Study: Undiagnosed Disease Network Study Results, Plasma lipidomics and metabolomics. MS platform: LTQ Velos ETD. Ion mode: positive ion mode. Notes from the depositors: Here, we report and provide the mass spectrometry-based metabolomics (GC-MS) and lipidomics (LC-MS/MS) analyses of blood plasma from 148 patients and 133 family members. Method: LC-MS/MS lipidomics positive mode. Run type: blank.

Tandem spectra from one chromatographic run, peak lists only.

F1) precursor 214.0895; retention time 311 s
57.014 27
97.996 21
128.140 100
154.140 22
155.075 15
172.188 34

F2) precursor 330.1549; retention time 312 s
186.126 100
186.921 15
247.981 40
268.335 31
270.165 14
271.047 12
272.267 28
311.270 41
312.346 60
313.356 21

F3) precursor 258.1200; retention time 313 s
170.053 19
182.233 17
193.163 28
198.122 25
200.065 42
216.115 39
216.984 61
230.150 21
240.195 61
241.131 100

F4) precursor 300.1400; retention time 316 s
143.131 20
168.168 32
172.131 28
200.204 26
212.172 34
238.124 20
240.141 100
240.937 26
282.233 20
283.317 54

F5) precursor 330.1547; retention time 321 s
186.174 100
213.024 25
248.029 30
253.114 29
258.261 25
268.252 42
269.185 33
270.130 34
270.989 39
311.281 76

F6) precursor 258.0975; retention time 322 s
112.151 11
129.045 12
182.120 10
186.231 20
197.130 31
199.178 20
213.098 23
216.013 21
240.265 100
241.209 40

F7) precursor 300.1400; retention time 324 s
128.987 15
215.174 19
226.182 19
240.103 35
256.070 19
259.117 22
269.755 17
282.280 100
283.210 97
286.341 30

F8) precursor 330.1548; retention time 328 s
186.077 100
187.782 36
247.857 82
268.330 46
270.094 45
272.110 62
288.966 48
311.234 51
312.291 71
313.173 47

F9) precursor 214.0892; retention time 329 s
88.124 26
97.123 11
123.123 19
138.179 13
155.046 29
157.070 13
168.165 14
173.066 17
196.184 69
197.211 100

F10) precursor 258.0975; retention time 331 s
110.974 24
172.987 10
197.225 25
198.023 8
200.125 15
216.041 10
217.012 38
230.181 7
240.133 61
241.061 100

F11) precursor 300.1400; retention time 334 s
127.002 17
168.142 50
199.195 20
232.131 17
240.233 100
241.290 34
258.108 16
265.085 28
282.234 68
283.299 51

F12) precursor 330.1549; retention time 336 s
145.156 28
186.128 77
244.872 29
247.968 59
268.300 100
270.222 48
288.218 34
311.290 34
312.324 63
313.182 39
